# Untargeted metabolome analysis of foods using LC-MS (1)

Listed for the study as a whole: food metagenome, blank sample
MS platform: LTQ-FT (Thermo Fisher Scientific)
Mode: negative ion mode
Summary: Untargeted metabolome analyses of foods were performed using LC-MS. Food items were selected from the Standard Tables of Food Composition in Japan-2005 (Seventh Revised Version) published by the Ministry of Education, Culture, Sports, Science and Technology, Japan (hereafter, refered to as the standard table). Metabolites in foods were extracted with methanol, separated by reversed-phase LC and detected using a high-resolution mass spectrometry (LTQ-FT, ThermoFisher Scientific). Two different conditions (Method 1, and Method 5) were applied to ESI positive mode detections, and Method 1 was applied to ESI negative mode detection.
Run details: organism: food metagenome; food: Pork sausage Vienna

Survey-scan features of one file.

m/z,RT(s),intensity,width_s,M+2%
437.009,1123,3.6e3,9,-
445.017,1125,2.2e4,11,-
393.045,1125,2.1e4,8,-
459.054,1125,2.1e4,8,-
711.138,1125,1.9e4,11,-
1037.204,1125,1.7e4,8,-
362.051,1125,1.6e4,12,-
1175.316,1125,1.5e4,8,-
415.027,1125,1.4e4,9,-
710.097,1125,1.4e4,6,-
873.191,1125,1.3e4,11,-
348.037,1125,1.2e4,8,-
478.109,1125,1.1e4,13,-
1035.245,1125,6.9e3,11,-
494.093,1125,4.5e3,8,-
755.246,1127,2.4e4,33,-
437.072,1127,1.6e4,10,-
509.093,1127,1.5e4,8,-
328.059,1127,1.2e4,6,-
498.090,1127,1.1e4,10,-
648.193,1127,9.9e3,8,-
917.299,1127,8.3e3,16,-
432.144,1127,5.9e3,112,-
593.158,1127,3.5e3,41,-
449.382,1127,3.0e3,32,-
1079.353,1127,3.0e3,39,-
677.179,1129,2.3e4,10,-
839.232,1129,1.7e4,10,-
515.125,1129,1.5e4,6,-
613.810,1129,8.5e3,25,-
518.093,1129,8.0e3,23,-
272.089,1129,7.1e3,10,-
789.178,1129,5.4e3,22,-
502.205,1129,4.8e3,14,-
424.947,1129,4.2e3,22,-
394.594,1129,3.8e3,22,-
394.598,1129,3.5e3,16,-
1381.020,1129,2.8e3,30,-
346.056,1131,3.1e4,8,-
591.109,1131,2.0e4,6,-
422.088,1131,1.1e4,8,-
483.076,1131,1.0e4,16,-
690.535,1131,1.0e4,20,-
552.432,1131,6.7e3,25,-
502.213,1131,5.1e3,18,-
1381.038,1131,5.1e3,19,-
954.928,1131,5.0e3,17,-
957.136,1131,4.5e3,18,-
670.715,1131,4.5e3,14,-
558.585,1131,4.3e3,30,-
527.075,1131,4.3e3,20,-
517.596,1131,4.1e3,18,-
424.952,1131,3.9e3,48,-
842.119,1131,3.5e3,14,-
279.060,1133,2.8e4,8,-
753.232,1133,2.7e4,8,-
956.310,1133,1.3e4,8,-
801.253,1133,1.3e4,10,-
882.274,1133,9.9e3,8,-
963.307,1133,4.8e3,12,-
394.602,1133,4.2e3,16,-
688.171,1133,4.2e3,10,-
564.281,1133,4.2e3,27,-
451.073,1133,3.9e3,22,-
939.226,1135,2.0e4,6,-
627.122,1135,2.0e4,8,-
499.252,1135,6.9e3,8,-
552.426,1135,4.5e3,25,-
613.798,1135,3.8e3,22,-
424.940,1135,2.8e3,22,-
394.588,1135,2.7e3,25,-
765.196,1137,2.0e4,10,-
772.253,1137,1.8e4,8,-
637.185,1137,1.6e4,8,-
341.109,1137,1.3e4,8,-
649.137,1137,9.5e3,8,-
659.167,1137,9.1e3,8,-
383.122,1137,7.8e3,8,-
684.235,1137,7.2e3,8,-
378.098,1137,6.2e3,12,-
1079.271,1137,3.6e3,10,-
1021.313,1139,3.0e4,8,-
777.173,1139,2.8e4,23,-
780.243,1139,2.3e4,8,-
610.200,1139,1.8e4,8,-
1057.290,1139,1.6e4,8,-
298.070,1139,1.5e4,10,-
603.143,1139,1.5e4,10,-
728.203,1139,1.1e4,6,-
580.151,1139,1.1e4,8,-
709.206,1139,1.0e4,10,-
632.182,1139,8.0e3,10,-
565.165,1139,5.2e3,14,-
640.185,1139,4.7e3,6,-
530.173,1141,1.4e4,10,-
692.226,1141,1.2e4,15,-
640.172,1141,7.7e3,11,-
854.279,1141,6.8e3,11,-
188.056,1141,6.2e3,10,-
602.143,1141,2.7e3,10,-
341.109,1146,1.7e4,11,-
621.189,1146,9.6e3,17,-
459.136,1146,4.9e3,22,-
387.114,1148,1.4e4,26,-
703.188,1148,1.2e4,39,-
661.180,1148,4.4e3,37,-
693.250,1150,1.8e4,15,17
569.135,1150,1.5e4,13,-
523.062,1150,1.5e4,18,-
1131.326,1150,1.1e4,18,-
733.217,1150,9.1e3,13,-
535.088,1150,7.6e3,13,-
527.095,1150,5.5e3,15,-
954.942,1150,5.2e3,13,-
394.605,1150,4.8e3,13,-
703.280,1150,4.8e3,13,-
625.080,1150,3.8e3,13,-
502.220,1150,3.7e3,15,-
429.137,1150,3.7e3,13,-
460.365,1150,3.4e3,36,-
705.252,1150,3.2e3,15,-
576.180,1152,3.3e4,15,-
587.146,1152,3.2e4,15,-
949.292,1152,2.6e4,11,-
1325.374,1152,2.4e4,11,-
533.091,1152,2.2e4,15,-
561.169,1152,1.7e4,11,-
748.650,1152,1.5e4,15,-
953.196,1152,1.5e4,11,-
927.248,1152,1.2e4,11,-
977.287,1152,1.1e4,11,-
560.196,1152,1.1e4,13,-
979.221,1152,1.1e4,11,-
492.122,1152,1.1e4,13,-
1087.409,1152,1.0e4,15,-
979.302,1152,1.0e4,15,-
613.696,1152,1.0e4,15,-
955.192,1152,9.6e3,11,-
596.172,1152,9.5e3,15,-
577.201,1152,8.8e3,11,-
751.779,1152,8.8e3,15,-
990.330,1152,8.7e3,13,-
1354.019,1152,8.7e3,18,-
839.231,1152,8.7e3,15,-
1006.314,1152,8.5e3,9,-
613.830,1152,8.4e3,13,-
829.201,1152,8.3e3,26,-
687.212,1152,8.1e3,8,-
984.276,1152,8.1e3,8,-
690.548,1152,8.0e3,13,-
1343.903,1152,7.7e3,18,-
549.086,1152,7.4e3,29,-
520.718,1152,7.4e3,15,-
557.115,1152,7.1e3,13,-
631.172,1152,6.9e3,13,-
561.638,1152,6.7e3,15,-
1026.303,1152,6.3e3,22,-
517.143,1152,6.0e3,18,-
564.723,1152,5.9e3,18,-
565.102,1152,5.8e3,15,-
424.961,1152,5.8e3,15,-
1031.274,1152,5.7e3,20,-
504.165,1152,5.6e3,25,-
963.545,1152,5.5e3,15,-
514.142,1152,5.3e3,9,-
747.305,1152,5.0e3,13,-
1110.404,1152,5.0e3,26,-
789.202,1152,4.9e3,15,-
555.072,1152,4.8e3,13,-
749.430,1152,4.7e3,18,-
1381.060,1152,4.5e3,22,-
563.148,1152,4.5e3,18,-
448.262,1152,4.5e3,15,-
519.966,1152,4.0e3,38,-
598.162,1152,3.6e3,20,-
634.231,1152,2.8e3,29,-
969.272,1154,2.8e4,15,45
843.105,1154,2.4e4,15,-
1095.350,1154,2.2e4,13,19
429.118,1154,1.7e4,15,-
655.233,1154,1.7e4,13,-
1120.627,1154,1.7e4,13,-
1124.128,1154,1.7e4,15,-
1127.651,1154,1.5e4,13,-
577.117,1154,1.5e4,15,-
554.142,1154,1.5e4,15,-
1122.375,1154,1.3e4,15,-
847.075,1154,1.3e4,15,-
1201.379,1154,1.2e4,11,-
1125.887,1154,1.2e4,15,-
817.248,1154,1.2e4,15,-
846.079,1154,1.1e4,15,-
839.173,1154,1.1e4,15,-
869.221,1154,9.9e3,15,-
585.062,1154,8.8e3,20,-
949.230,1154,8.7e3,11,-
841.134,1154,8.2e3,15,-
519.122,1154,8.2e3,11,-
609.128,1154,7.5e3,15,-
870.753,1154,6.6e3,11,-
